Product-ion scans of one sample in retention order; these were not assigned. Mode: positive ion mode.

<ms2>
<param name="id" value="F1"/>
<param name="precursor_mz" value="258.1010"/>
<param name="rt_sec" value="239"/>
<MZ>99.0772 105.0329 106.0346 117.0906 118.0951 133.0114 145.0683 154.0786 160.9871 163.0751 164.0784 165.0764 166.0545 179.0007 191.0603 197.0127 197.0830 198.0154 198.0839 206.0857 209.0706 215.0232 216.0269 217.0230 233.0289 239.1247 240.1301 258.1013</MZ>
<rel_int>2.1 18.3 4.7 1.9 3.8 2.0 2.1 2.2 6.3 21.6 17.8 2.1 2.5 14.4 6.8 37.1 27.0 5.3 2.6 10.9 5.7 39.1 5.1 2.0 3.3 3.5 4.4 100.0</rel_int>
</ms2>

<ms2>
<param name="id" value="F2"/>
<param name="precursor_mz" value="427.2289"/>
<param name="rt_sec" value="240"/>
<MZ>83.0480 133.0909 135.0837 153.0885 160.9903 163.0742 171.0825 181.0089 195.1346 204.0382 214.1228 217.0344 261.1143 282.0893 286.1824 295.2321 340.1304 353.8936 357.1745 360.1642 385.2047 387.2115 403.2396 411.1271 425.1524 425.1825 425.2253 427.2334</MZ>
<rel_int>5.3 5.5 6.0 5.1 6.9 6.3 5.7 6.5 6.9 5.5 5.5 6.5 9.1 7.6 5.8 7.6 5.5 6.5 6.0 5.8 6.0 5.1 5.5 7.6 9.3 7.7 15.3 100.0</rel_int>
</ms2>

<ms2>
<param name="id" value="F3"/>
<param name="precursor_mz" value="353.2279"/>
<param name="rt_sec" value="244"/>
<MZ>110.0641 137.0218 159.1529 175.1449 181.0179 181.0523 189.1666 192.9874 197.0163 239.1291 247.0853 270.1297 274.0733 277.2159 285.1017 299.1418 302.2042 306.1725 308.1102 308.2492 313.1799 320.1040 333.1678 336.1551 350.0818 351.1506 351.2182 353.2289</MZ>
<rel_int>2.4 1.9 2.5 2.1 2.4 2.2 2.6 2.3 4.4 2.2 2.1 2.5 2.1 2.1 3.1 2.9 2.7 2.1 2.2 2.7 2.0 2.6 3.5 2.0 2.8 4.0 10.4 100.0</rel_int>
</ms2>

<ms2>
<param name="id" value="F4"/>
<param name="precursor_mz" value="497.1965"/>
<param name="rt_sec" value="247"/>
<MZ>87.0428 109.0255 118.0750 133.0763 133.9719 159.0848 162.1391 165.0931 209.1177 224.1311 228.0546 259.0943 260.0942 261.1110 262.1093 277.0310 290.1586 298.1704 303.0287 345.1387 365.1968 380.0765 388.1369 437.0640 437.1835 459.1210 495.2693 497.2002</MZ>
<rel_int>14.0 7.3 6.9 6.9 10.0 7.1 7.6 7.8 12.6 7.8 8.1 100.0 40.3 92.2 10.4 7.3 10.4 9.7 7.8 7.6 7.3 6.9 7.8 7.3 14.7 7.1 10.2 93.6</rel_int>
</ms2>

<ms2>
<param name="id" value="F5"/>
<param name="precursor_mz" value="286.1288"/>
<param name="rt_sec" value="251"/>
<MZ>83.0837 85.0637 107.0480 108.0517 125.0977 134.1053 143.0837 155.1007 159.0568 160.0626 160.9891 175.0467 184.1062 189.1260 190.1273 191.1333 199.1682 204.0207 217.0795 225.1350 236.0991 241.2012 244.0786 247.0706 251.1908 258.1309 269.1790 286.1300</MZ>
<rel_int>5.1 4.8 24.3 7.4 3.9 5.4 4.4 5.1 4.2 18.5 4.2 3.9 5.5 4.7 4.7 5.2 6.7 4.4 4.8 5.0 4.2 4.4 4.4 5.2 4.2 4.8 5.4 100.0</rel_int>
</ms2>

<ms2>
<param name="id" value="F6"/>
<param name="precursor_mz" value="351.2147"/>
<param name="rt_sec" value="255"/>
<MZ>105.0337 125.0950 133.0848 136.0732 138.1268 151.0751 153.1266 154.9361 162.0813 165.0498 167.0645 173.0213 181.0369 197.0124 209.0775 211.0291 223.1302 227.1003 227.8972 247.1182 249.0801 291.1674 303.2162 311.0545 333.1350 333.1863 349.1972 351.2126</MZ>
<rel_int>4.4 3.9 4.9 3.4 3.9 4.0 3.4 3.3 5.0 3.4 3.6 4.3 4.0 3.4 4.6 3.7 4.4 4.3 4.3 3.6 4.0 3.6 4.0 3.7 3.9 7.0 8.3 100.0</rel_int>
</ms2>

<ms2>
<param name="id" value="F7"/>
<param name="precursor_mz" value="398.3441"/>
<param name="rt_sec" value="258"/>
<MZ>92.0568 124.0752 126.0884 129.1019 135.0475 137.0596 149.0150 173.1418 175.0427 176.1560 204.1398 211.1521 213.1276 214.1386 227.0859 247.1238 267.1614 293.1001 301.1572 311.0851 326.1290 338.1624 378.1157 379.2929 380.2140 391.1440 392.1866 398.3390</MZ>
<rel_int>8.7 9.7 8.7 9.1 12.6 9.7 10.4 8.7 9.1 9.7 9.7 10.7 8.4 16.2 8.4 9.4 9.1 9.4 13.9 9.1 10.0 10.4 10.4 9.4 9.7 9.4 9.1 100.0</rel_int>
</ms2>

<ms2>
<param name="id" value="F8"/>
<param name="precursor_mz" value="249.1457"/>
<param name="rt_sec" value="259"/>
<MZ>105.0295 109.0987 136.0771 137.0939 146.9442 151.0406 151.1451 156.0767 158.9961 170.0671 176.1121 189.9691 190.0999 197.0048 203.0472 204.8063 205.0698 215.0163 229.0953 231.0537 232.1576 249.1452</MZ>
<rel_int>5.2 6.4 7.6 4.4 5.7 5.2 5.7 5.9 4.7 7.1 4.7 10.1 4.7 4.9 5.4 8.1 7.9 6.6 11.1 4.7 4.2 100.0</rel_int>
</ms2>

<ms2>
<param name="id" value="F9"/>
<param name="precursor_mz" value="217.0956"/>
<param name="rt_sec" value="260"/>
<MZ>105.0317 123.0824 126.0640 142.9950 154.0292 154.9539 159.1124 160.9875 170.1554 174.0896 177.0041 182.1580 195.0505 195.1260 197.0087 198.0900 199.1732 208.1156 215.0975 217.0993</MZ>
<rel_int>20.7 7.3 11.7 5.9 8.7 5.4 5.6 7.7 4.7 8.9 5.6 6.3 7.3 6.8 14.6 5.6 3.8 6.1 6.1 100.0</rel_int>
</ms2>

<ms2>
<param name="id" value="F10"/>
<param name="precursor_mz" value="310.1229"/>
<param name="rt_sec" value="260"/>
<MZ>84.0435 95.0860 99.0415 99.0788 100.0198 116.0142 118.0305 123.0798 137.0944 151.1082 165.0907 166.9557 177.1285 184.9661 186.9646 191.1405 197.9975 223.0203 225.0108 251.2132 254.0625 275.1524 275.1880 279.0769 293.2092 308.1854 308.2190 310.1223</MZ>
<rel_int>5.1 4.2 5.3 3.9 32.7 40.1 44.0 3.5 5.2 5.6 5.0 100.0 4.3 18.0 4.7 3.7 5.5 19.7 3.6 3.5 21.1 4.3 5.6 10.6 23.9 10.9 4.3 21.4</rel_int>
</ms2>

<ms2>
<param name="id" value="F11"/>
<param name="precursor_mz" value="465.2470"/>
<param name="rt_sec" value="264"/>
<MZ>133.0641 163.1091 202.0335 212.0877 217.1642 235.0276 236.1115 243.1795 249.1100 257.1920 281.1593 287.0547 306.1040 309.1336 318.0280 318.0725 318.1373 327.1475 333.1589 355.1158 429.3067 433.2199 447.3065 450.2977 462.2253 463.2439 463.2966 465.2448</MZ>
<rel_int>7.3 8.4 7.7 12.3 8.4 7.3 7.7 6.8 30.4 11.4 6.8 7.5 7.5 9.1 7.5 8.4 47.9 9.8 7.7 13.9 8.0 7.5 7.3 8.2 11.1 12.0 16.6 100.0</rel_int>
</ms2>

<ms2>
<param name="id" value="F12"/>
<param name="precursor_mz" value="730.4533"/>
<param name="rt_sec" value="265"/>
<MZ>195.1008 229.1314 313.1917 337.0986 343.1752 344.1652 346.2325 347.2334 362.1828 375.7714 417.2569 418.2391 419.2528 436.2199 468.2560 478.2688 479.2767 480.2843 481.2657 481.2964 545.3573 604.3718 605.3672 606.3744 727.4162 728.3234 728.4373 730.4523</MZ>
<rel_int>2.0 2.6 9.4 2.3 2.6 2.3 2.0 2.2 2.1 2.1 2.4 2.1 2.0 2.1 2.1 14.2 11.5 14.3 3.5 5.9 3.5 4.0 18.2 10.9 4.6 2.3 19.8 100.0</rel_int>
</ms2>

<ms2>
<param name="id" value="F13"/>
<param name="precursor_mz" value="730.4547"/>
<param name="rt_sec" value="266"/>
<MZ>113.0591 271.1729 313.1961 314.2007 343.1575 346.2250 364.2055 390.2220 406.2567 407.2570 418.2535 419.2410 420.2618 429.0959 478.2710 479.2733 480.2822 481.2892 509.2939 531.3336 544.3413 545.3455 604.3635 605.3680 606.3712 728.3048 728.4381 730.4496</MZ>
<rel_int>2.6 2.9 9.7 4.3 2.9 4.0 2.9 3.4 3.6 3.6 4.2 2.9 2.8 2.7 13.2 14.9 18.5 6.6 3.8 5.9 2.7 6.8 10.7 33.7 7.1 2.9 39.0 100.0</rel_int>
</ms2>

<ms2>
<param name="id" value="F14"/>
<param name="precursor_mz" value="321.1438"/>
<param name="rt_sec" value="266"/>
<MZ>81.0601 82.0608 85.0627 99.0800 122.0288 123.0456 133.0624 135.0625 148.0927 155.0961 155.1088 169.0165 181.1371 193.1640 199.0587 238.1073 241.0621 243.0866 244.1214 248.0520 257.0992 259.2107 261.0602 295.2321 303.2107 305.1713 319.1589 319.2878</MZ>
<rel_int>18.7 33.7 21.5 53.3 26.2 23.4 48.6 21.5 20.6 25.2 31.8 26.2 25.2 20.6 30.9 19.6 20.6 30.9 25.2 30.9 32.7 19.6 30.9 19.6 20.6 40.2 100.0 23.4</rel_int>
</ms2>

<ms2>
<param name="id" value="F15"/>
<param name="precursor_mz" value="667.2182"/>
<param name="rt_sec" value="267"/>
<MZ>337.0504 337.1055 338.1042 352.9916 353.1001 354.1009 355.1107</MZ>
<rel_int>3.0 58.3 3.8 2.5 100.0 23.3 3.0</rel_int>
</ms2>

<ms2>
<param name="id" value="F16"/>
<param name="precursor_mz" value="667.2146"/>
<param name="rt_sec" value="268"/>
<MZ>337.1042 338.1106 351.2108 353.0984 353.2273 354.1028 355.1132</MZ>
<rel_int>71.1 12.5 2.5 100.0 2.8 21.6 3.0</rel_int>
</ms2>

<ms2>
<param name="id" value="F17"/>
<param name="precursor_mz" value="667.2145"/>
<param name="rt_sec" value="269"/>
<MZ>110.1065 132.0173 156.9857 167.0694 177.0539 177.0894 259.8376 303.6861 334.2934 337.0687 337.1018 338.1116 353.1001 353.2374 354.0996 355.1162 397.0701 407.0121 427.1073 455.2030 456.1479 555.9833 617.6509 618.1836 629.3372 661.5923 665.2411 665.3876</MZ>
<rel_int>2.7 3.5 2.7 2.9 3.6 3.5 3.0 4.5 3.3 8.0 54.4 10.2 100.0 3.1 28.1 5.2 3.0 2.8 3.1 3.2 3.0 2.8 3.8 3.2 3.7 3.0 3.1 3.6</rel_int>
</ms2>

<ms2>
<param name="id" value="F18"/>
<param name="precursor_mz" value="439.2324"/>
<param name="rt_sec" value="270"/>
<MZ>83.0842 97.0631 131.0854 135.1228 146.1167 149.0566 167.1405 168.0522 192.0680 221.9840 225.0448 267.1976 273.0518 289.1117 289.1333 295.3357 299.2154 321.1726 321.2552 370.7271 392.2432 416.1140 423.0780 431.7843 436.2719 437.2235 437.2914 439.2300</MZ>
<rel_int>4.9 4.9 6.1 5.2 6.3 5.2 5.4 4.5 5.4 5.8 5.6 6.6 5.8 5.4 5.8 8.2 5.4 5.6 4.7 5.2 6.5 4.7 7.2 5.8 10.0 14.2 12.9 100.0</rel_int>
</ms2>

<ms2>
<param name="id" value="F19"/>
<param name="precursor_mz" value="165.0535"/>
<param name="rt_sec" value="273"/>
<MZ>106.0318 120.0233 121.0276 125.0743 143.0441 145.0248 148.0788 165.0524</MZ>
<rel_int>6.6 5.4 82.6 4.4 9.8 10.8 8.8 100.0</rel_int>
</ms2>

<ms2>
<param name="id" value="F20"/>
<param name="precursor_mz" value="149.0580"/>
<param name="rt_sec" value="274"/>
<MZ>105.0103 105.0325 106.0353 118.9353 121.0322 149.0589</MZ>
<rel_int>2.5 24.5 3.2 1.2 2.7 100.0</rel_int>
</ms2>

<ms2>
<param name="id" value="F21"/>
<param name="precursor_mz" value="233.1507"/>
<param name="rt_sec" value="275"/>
<MZ>97.0654 105.0305 106.0340 109.0598 129.0515 130.9946 159.1110 160.9730 161.9969 163.0247 164.0054 168.0257 169.0488 187.0249 190.0697 193.0544 197.0148 202.0395 207.0614 208.1106 211.0504 215.0288 215.1291 217.9961 220.0484 233.1500</MZ>
<rel_int>5.0 6.6 7.3 4.8 5.7 6.6 7.1 7.1 5.0 5.5 8.0 5.7 5.0 7.1 5.3 8.5 11.9 5.5 4.8 6.0 4.6 7.6 3.7 8.7 8.9 100.0</rel_int>
</ms2>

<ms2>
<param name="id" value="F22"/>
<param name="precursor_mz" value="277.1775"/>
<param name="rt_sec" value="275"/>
<MZ>81.0680 93.0667 95.0869 107.0484 111.0075 121.1071 130.0456 131.0432 132.0543 132.9935 151.0564 153.0907 163.1080 164.1109 172.9513 177.1274 182.9346 183.1007 212.1354 222.0319 231.2056 232.1054 237.9797 247.0780 257.1228 261.1796 270.9267 273.0142</MZ>
<rel_int>55.9 42.4 100.0 45.8 42.4 67.8 33.9 39.0 79.7 32.2 44.1 37.3 40.7 40.7 32.2 40.7 39.0 39.0 54.3 62.7 44.1 39.0 44.1 33.9 39.0 72.9 33.9 33.9</rel_int>
</ms2>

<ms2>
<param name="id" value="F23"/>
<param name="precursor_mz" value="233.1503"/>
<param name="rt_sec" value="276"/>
<MZ>94.9667 95.0601 96.0867 105.0325 105.0739 106.0413 144.0398 155.0688 162.1334 191.0678 194.1038 209.0642 215.0176 216.0637 233.1490</MZ>
<rel_int>5.7 5.0 6.4 8.3 5.0 8.3 6.7 8.3 6.0 5.7 5.3 12.2 5.7 5.5 100.0</rel_int>
</ms2>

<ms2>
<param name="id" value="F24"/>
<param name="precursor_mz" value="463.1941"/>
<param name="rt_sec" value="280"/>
<MZ>81.0680 125.0954 145.0695 149.0614 156.0911 178.1098 179.0842 210.0702 233.0786 233.1202 241.0791 243.0832 249.1466 265.1626 292.1229 298.2772 312.1164 347.1019 371.0312 376.1272 377.2318 386.0889 425.2526 461.1732 461.2197 461.2592 461.3151 463.1956</MZ>
<rel_int>3.6 5.2 7.6 3.6 3.8 3.7 4.3 3.2 9.4 3.2 5.0 5.6 3.4 4.0 3.4 4.5 5.8 9.1 3.2 5.0 3.9 3.2 3.9 5.0 9.3 3.3 4.6 100.0</rel_int>
</ms2>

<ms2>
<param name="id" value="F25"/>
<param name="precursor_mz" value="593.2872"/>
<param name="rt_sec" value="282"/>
<MZ>180.1015 181.1018 219.0522 223.0793 225.0923 227.1266 234.0948 261.1140 269.1375 279.1338 289.1541 297.1469 303.1701 305.1812 319.1753 337.1039 343.1715 347.0216 349.1986 350.2071 351.2213 366.1572 411.1977 435.2454 470.2635 575.2908 577.2894 591.3580</MZ>
<rel_int>100.0 3.1 3.1 4.1 4.3 5.3 2.9 2.9 4.3 4.0 3.1 9.7 9.3 26.9 3.0 6.1 4.3 4.1 5.6 4.0 3.0 2.9 3.3 3.0 5.9 3.1 4.6 4.3</rel_int>
</ms2>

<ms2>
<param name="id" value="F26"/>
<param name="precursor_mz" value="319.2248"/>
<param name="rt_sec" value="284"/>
<MZ>81.0679 85.0622 113.0597 136.0758 141.0202 149.0547 151.0646 163.1108 166.0968 172.1010 177.0709 180.0960 187.0653 187.1240 193.0887 195.1387 200.9935 207.1302 213.0892 237.0684 275.3456 281.1632 281.9452 286.2545 296.1746 317.1724 317.2070 319.2227</MZ>
<rel_int>4.7 5.8 4.9 4.5 6.0 4.7 6.0 4.9 4.9 5.8 6.3 5.1 4.9 6.9 6.3 6.1 4.7 4.7 4.9 4.9 6.3 4.7 4.7 4.9 5.1 4.3 6.7 100.0</rel_int>
</ms2>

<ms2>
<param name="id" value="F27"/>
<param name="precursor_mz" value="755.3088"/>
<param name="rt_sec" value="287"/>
<MZ>129.0681 141.0777 172.1765 195.1134 217.0796 253.1701 259.1604 269.1386 342.4002 365.1365 425.2099 431.2677 464.1222 515.2195 516.6088 592.0140 609.3732 635.2674 636.2552 695.2896 696.2824 751.0489 752.0633 752.3181 752.4075 752.5433 753.3629 755.3139</MZ>
<rel_int>4.3 4.0 4.0 8.7 4.8 4.0 4.4 5.5 4.0 4.8 4.0 6.4 4.0 9.9 5.1 4.2 4.8 11.7 5.8 31.8 10.8 4.3 4.9 5.1 5.2 4.3 4.0 100.0</rel_int>
</ms2>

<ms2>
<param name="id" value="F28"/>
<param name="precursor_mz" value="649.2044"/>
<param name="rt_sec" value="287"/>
<MZ>149.0573 150.0707 261.1147 333.1594 333.2004 335.0884 336.0894 337.1037 338.1082 339.1160 365.1521 647.4038</MZ>
<rel_int>5.5 2.0 2.6 2.2 4.2 11.9 2.9 100.0 16.4 3.8 2.9 3.1</rel_int>
</ms2>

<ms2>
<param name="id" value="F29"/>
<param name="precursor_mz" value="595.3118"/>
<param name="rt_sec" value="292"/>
<MZ>101.0744 147.0296 173.1134 201.1214 207.1362 267.1494 279.1661 281.1134 294.1214 307.0909 308.1001 309.1642 334.2581 337.0989 338.0993 345.1833 395.2018 410.7367 435.1986 460.7154 462.9839 467.1607 470.2632 557.2778 575.2957 592.3285 593.2953 595.3120</MZ>
<rel_int>8.4 8.1 7.6 8.4 10.7 7.4 19.6 9.3 8.8 12.4 11.0 7.6 7.6 19.1 17.4 10.7 11.7 7.9 11.5 8.8 7.6 8.4 7.9 13.1 8.4 10.0 32.7 100.0</rel_int>
</ms2>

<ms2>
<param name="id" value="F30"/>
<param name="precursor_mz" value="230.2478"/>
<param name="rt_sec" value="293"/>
<MZ>81.0680 105.0309 109.1043 115.0536 130.1181 136.9337 150.0643 167.9273 181.8977 185.1016 196.1633 207.0345 209.0596 209.0732 210.0940 211.1733 215.0209 228.0723 230.2502</MZ>
<rel_int>4.3 4.3 4.1 6.7 5.5 4.8 7.0 6.0 6.0 4.3 5.8 6.7 4.6 6.7 9.6 4.3 8.4 6.5 100.0</rel_int>
</ms2>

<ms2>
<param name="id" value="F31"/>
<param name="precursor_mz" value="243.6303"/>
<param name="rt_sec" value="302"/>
<MZ>97.1008 108.9607 113.9612 118.9192 131.9795 132.9736 157.0374 157.0835 161.0793 165.0786 169.9935 172.0879 179.0833 188.9266 190.9625 192.0680 195.1195 201.0616 201.1194 204.1049 209.1567 214.1192 217.0889 223.0878 231.0091 231.0281 232.1235 241.1153</MZ>
<rel_int>42.6 50.0 25.0 33.8 27.9 29.4 25.0 41.2 38.2 36.7 25.0 26.5 38.2 44.1 33.8 79.4 35.3 58.8 29.4 41.2 29.4 30.9 47.1 63.2 32.4 35.3 100.0 50.0</rel_int>
</ms2>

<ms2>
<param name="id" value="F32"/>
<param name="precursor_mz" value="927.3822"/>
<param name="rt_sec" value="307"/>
<MZ>149.0587 162.1015 167.0862 195.1107 247.9318 305.1905 306.2001 365.2109 507.2263 566.9756 567.2359 611.3060 628.2819 677.9761 678.9760 679.9755 687.2903 747.3099 789.9786 791.0021 791.9954 807.3455 867.3660 868.3623 923.0133 924.0112 925.0129 927.3881</MZ>
<rel_int>3.1 3.9 3.1 5.8 6.4 5.4 3.1 3.3 3.4 4.2 4.2 3.6 3.3 3.6 11.4 5.0 6.7 3.2 4.5 9.9 3.6 7.2 14.9 10.6 100.0 40.9 6.3 60.1</rel_int>
</ms2>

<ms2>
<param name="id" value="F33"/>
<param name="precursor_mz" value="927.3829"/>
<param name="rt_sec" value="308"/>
<MZ>181.1010 221.1280 247.1378 247.9328 321.9289 341.9446 365.2072 433.9460 507.2248 544.9556 565.9620 567.2530 575.3115 678.9775 747.3220 789.9841 790.9917 807.3389 867.3644 868.3589 868.3874 869.3716 921.9863 923.0126 923.9399 924.0112 925.0059 927.3807</MZ>
<rel_int>3.4 4.5 4.1 8.0 5.0 2.9 6.1 3.2 4.1 3.2 3.9 4.0 4.2 9.1 4.8 3.2 11.8 5.0 16.5 5.3 4.5 3.3 4.7 100.0 3.6 44.7 3.4 78.7</rel_int>
</ms2>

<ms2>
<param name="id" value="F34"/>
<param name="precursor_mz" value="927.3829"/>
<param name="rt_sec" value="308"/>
<MZ>168.0912 233.1319 245.9326 247.9355 248.9133 305.1889 321.9269 339.9407 341.9377 365.2116 454.2022 454.9394 565.9694 566.9694 567.2560 678.9818 747.3159 789.9936 790.9914 791.9904 807.3304 808.3522 867.3624 868.3719 923.0120 924.0165 925.0288 927.3818</MZ>
<rel_int>3.5 3.4 3.4 4.2 3.4 4.1 4.1 3.6 4.3 7.7 4.1 4.1 5.2 4.8 5.6 7.4 5.8 4.1 10.3 3.4 4.8 3.4 14.8 5.6 100.0 44.4 3.4 74.0</rel_int>
</ms2>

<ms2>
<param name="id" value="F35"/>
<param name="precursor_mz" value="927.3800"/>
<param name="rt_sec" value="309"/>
<MZ>133.0629 205.1009 227.9306 229.9207 247.9296 250.9163 305.1892 318.3007 321.9330 433.9629 566.9600 627.2761 658.9670 676.9885 677.9742 678.9868 687.2996 747.3046 790.9911 807.3451 808.3497 867.3685 868.3644 869.3671 923.0128 924.0146 925.0142 927.3845</MZ>
<rel_int>4.7 3.2 3.7 4.0 7.1 3.5 4.9 5.7 6.4 4.0 3.1 5.6 3.1 3.2 4.8 10.3 3.1 4.0 7.0 6.0 3.5 10.6 7.1 3.6 100.0 35.0 6.2 78.8</rel_int>
</ms2>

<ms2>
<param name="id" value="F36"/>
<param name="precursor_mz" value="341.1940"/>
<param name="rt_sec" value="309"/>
<MZ>105.0320 106.0383 107.0918 121.0620 161.0921 163.0744 175.0340 175.1124 195.1313 218.9430 229.0764 237.0862 240.1431 251.2038 253.2130 263.0812 263.1902 268.2706 273.1362 287.0429 296.2948 301.1719 305.2526 333.1551 338.7973 339.1127 339.1922 341.1903</MZ>
<rel_int>27.2 5.7 7.2 5.9 5.3 100.0 5.1 8.6 6.3 5.5 8.0 4.9 5.1 5.1 5.7 6.8 5.7 5.7 4.9 6.3 6.1 7.8 9.3 6.5 5.1 26.0 5.5 88.8</rel_int>
</ms2>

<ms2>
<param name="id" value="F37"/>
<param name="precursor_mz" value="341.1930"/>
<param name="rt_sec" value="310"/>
<MZ>86.9950 94.0685 98.0928 105.0327 119.0824 125.0590 139.0728 143.0897 149.1290 152.1064 163.0761 164.0793 165.0909 186.1329 192.8893 224.0936 231.0479 244.1518 245.0703 247.0995 269.1383 286.1303 297.0670 301.2157 339.0627 339.1120 339.2828 341.1920</MZ>
<rel_int>3.1 3.8 3.0 11.6 4.0 3.6 3.5 4.5 3.5 5.4 44.1 3.5 3.4 3.1 3.8 4.3 3.0 3.8 3.8 7.3 6.5 3.5 3.8 3.1 4.2 16.6 3.6 100.0</rel_int>
</ms2>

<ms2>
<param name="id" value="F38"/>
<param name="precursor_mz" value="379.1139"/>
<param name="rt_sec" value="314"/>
<MZ>105.0348 107.0870 119.0689 119.0885 120.0884 126.0990 132.9961 135.1167 163.0713 197.1540 202.1314 228.9306 250.1868 264.2089 272.1020 282.0820 291.2159 294.1828 315.1230 323.2483 338.2244 343.2428 359.1484 359.2840 361.1758 363.0484 377.3235 379.1187</MZ>
<rel_int>6.5 6.3 7.7 6.1 7.3 6.1 6.5 12.6 5.8 6.1 7.5 8.2 9.2 7.3 9.9 6.1 8.0 6.8 6.3 8.2 6.8 9.7 6.5 16.2 7.0 6.1 12.3 100.0</rel_int>
</ms2>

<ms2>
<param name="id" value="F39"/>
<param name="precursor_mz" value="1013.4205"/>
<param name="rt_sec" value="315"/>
<MZ>143.0841 231.1248 231.1365 311.1226 313.1967 331.2005 389.0951 391.2312 437.2417 469.0484 501.7547 519.2598 575.8445 593.2733 617.2796 619.2232 620.2205 621.2360 773.3240 785.6080 833.3655 893.3718 894.3777 953.3993 954.3983 955.3992 956.4004 1013.4255</MZ>
<rel_int>6.0 5.0 5.5 8.3 6.3 8.7 5.2 12.2 5.1 8.0 4.7 4.7 4.8 4.8 6.5 14.1 5.8 7.3 4.9 6.2 9.2 8.2 5.6 17.6 12.9 5.2 7.0 100.0</rel_int>
</ms2>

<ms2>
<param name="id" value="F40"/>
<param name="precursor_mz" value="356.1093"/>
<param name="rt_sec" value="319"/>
<MZ>95.0860 105.0334 147.1138 149.0587 160.9901 175.1489 179.0013 197.0102 201.1597 209.1526 215.0143 215.1830 217.0570 221.1539 247.1720 267.0504 293.0658 356.1108</MZ>
<rel_int>2.1 11.2 3.3 100.0 2.5 2.9 4.4 3.6 2.3 2.5 2.2 2.9 5.8 4.5 2.3 4.8 2.5 29.0</rel_int>
</ms2>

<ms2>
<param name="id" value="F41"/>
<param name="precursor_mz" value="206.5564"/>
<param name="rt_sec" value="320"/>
<MZ>83.0595 85.0614 95.0500 96.0475 100.9936 102.9056 105.0326 106.0357 116.9991 119.0463 124.0841 125.0674 128.1504 146.0562 148.0815 150.9759 160.9881 163.1145 165.1123 168.9993 178.9990 182.0955 189.1667 195.0513 196.1193 197.0091 204.0523 205.0511</MZ>
<rel_int>6.4 3.7 3.4 3.7 3.3 3.7 100.0 9.8 3.4 4.0 3.6 3.8 3.7 4.5 8.5 7.4 7.0 4.5 11.9 7.4 10.0 5.1 3.4 22.1 4.5 11.7 25.4 4.5</rel_int>
</ms2>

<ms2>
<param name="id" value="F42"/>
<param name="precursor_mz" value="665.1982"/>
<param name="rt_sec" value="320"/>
<MZ>149.0563 334.0948 337.1036 338.1069 339.1195 351.0883 351.1218 353.0772 354.0779 355.2141 373.2245</MZ>
<rel_int>5.9 2.9 100.0 15.4 3.1 6.8 4.0 21.7 3.3 5.3 8.4</rel_int>
</ms2>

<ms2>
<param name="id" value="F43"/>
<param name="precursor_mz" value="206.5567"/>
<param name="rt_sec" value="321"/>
<MZ>95.0472 105.0327 106.0349 119.0167 133.9790 148.0856 160.9907 165.1153 179.0018 187.1053 194.1023 195.0096 195.0505 195.9261 196.2438 197.0131 198.0133 204.0434</MZ>
<rel_int>7.8 100.0 11.1 3.3 4.1 5.9 12.8 16.8 8.4 4.7 3.2 6.6 29.0 2.7 3.5 17.9 6.0 4.7</rel_int>
</ms2>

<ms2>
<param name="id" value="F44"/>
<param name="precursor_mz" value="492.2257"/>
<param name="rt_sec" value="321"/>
<MZ>105.0318 149.0584 150.0609 160.9913 179.0010 197.0115 215.0245 267.0536 285.0611 334.0963 335.0977 336.0947 371.0804 475.1053 476.1138</MZ>
<rel_int>9.7 17.8 2.7 3.0 3.9 6.5 3.3 2.6 2.4 100.0 9.6 4.0 5.2 9.5 3.4</rel_int>
</ms2>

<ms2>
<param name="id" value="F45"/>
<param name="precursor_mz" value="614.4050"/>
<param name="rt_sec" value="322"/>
<MZ>135.1167 149.0570 163.1052 227.1276 252.2674 253.2695 264.2671 265.2701 282.2794 283.1621 283.2822 284.2859 300.2893 301.2912 302.2931 337.1052 425.2532 453.2443 595.3616 596.3555</MZ>
<rel_int>2.4 2.5 2.2 3.4 7.8 2.5 7.4 2.1 100.0 2.6 24.8 3.1 82.3 10.7 2.2 3.3 2.1 4.1 2.4 2.6</rel_int>
</ms2>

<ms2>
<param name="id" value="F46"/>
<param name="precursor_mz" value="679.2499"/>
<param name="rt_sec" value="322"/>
<MZ>149.0602 337.1039 338.1062 355.2867 363.1206 365.0802 365.1359 366.1396 367.1400 677.3792 677.4303</MZ>
<rel_int>4.0 55.4 9.7 3.1 3.5 2.1 100.0 18.2 3.1 2.4 4.7</rel_int>
</ms2>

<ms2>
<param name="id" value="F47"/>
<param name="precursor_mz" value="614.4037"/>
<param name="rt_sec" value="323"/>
<MZ>105.0330 125.0940 135.1171 145.1050 227.1327 252.2687 253.2752 264.2724 282.2787 283.2826 300.2898 301.2924 302.2955 337.1080 369.2279 387.2192 425.2516 446.1690 453.2473 456.2067 487.3116 595.3513 611.3351</MZ>
<rel_int>2.5 3.3 2.2 2.0 4.9 11.7 4.9 3.1 100.0 22.4 60.6 12.9 2.7 5.9 4.5 3.4 2.8 2.0 6.4 2.4 2.0 4.1 2.2</rel_int>
</ms2>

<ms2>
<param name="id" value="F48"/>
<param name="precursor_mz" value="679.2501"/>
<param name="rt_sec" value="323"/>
<MZ>149.0614 163.0716 263.2345 334.0955 337.1044 338.1048 363.1173 365.0800 365.1341 366.1376 367.1540 677.4369</MZ>
<rel_int>2.6 2.0 3.3 3.2 64.7 8.4 2.8 4.2 100.0 20.7 2.0 4.9</rel_int>
</ms2>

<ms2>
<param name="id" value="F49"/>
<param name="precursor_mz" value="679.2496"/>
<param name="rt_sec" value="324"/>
<MZ>187.1510 337.0547 337.1050 337.2378 338.1072 363.1220 365.1356 366.1402 367.1437 677.3464 677.4352</MZ>
<rel_int>2.2 2.1 57.0 2.0 11.2 2.3 100.0 24.0 6.6 2.1 6.4</rel_int>
</ms2>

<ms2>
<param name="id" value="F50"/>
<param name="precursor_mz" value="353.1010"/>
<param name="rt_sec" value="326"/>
<MZ>135.1192 141.0992 143.0103 149.0601 233.0459 233.0784 234.0846 261.2188 351.2134 353.1010</MZ>
<rel_int>2.4 2.3 2.1 4.6 5.3 100.0 8.8 2.9 3.3 58.5</rel_int>
</ms2>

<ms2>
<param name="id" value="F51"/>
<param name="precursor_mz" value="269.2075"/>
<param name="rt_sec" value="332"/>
<MZ>109.0970 111.1236 113.0352 133.0836 149.0611 153.0859 163.0260 167.1245 174.9877 197.0232 203.0699 211.0873 211.1305 212.0176 226.0466 230.1459 231.1099 249.0634 259.1378 265.7025 267.0664 269.2091</MZ>
<rel_int>9.0 5.7 7.8 5.2 5.4 5.7 6.5 4.4 5.7 4.1 5.9 6.5 7.2 6.2 4.7 4.4 5.2 26.4 15.5 4.7 4.7 100.0</rel_int>
</ms2>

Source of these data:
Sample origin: Homo sapiens
Acquired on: maXis
Preparation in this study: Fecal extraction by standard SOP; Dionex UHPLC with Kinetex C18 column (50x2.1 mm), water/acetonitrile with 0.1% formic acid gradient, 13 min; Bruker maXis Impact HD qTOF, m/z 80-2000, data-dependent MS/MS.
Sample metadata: material: feces
Dataset: Danone fermentation study
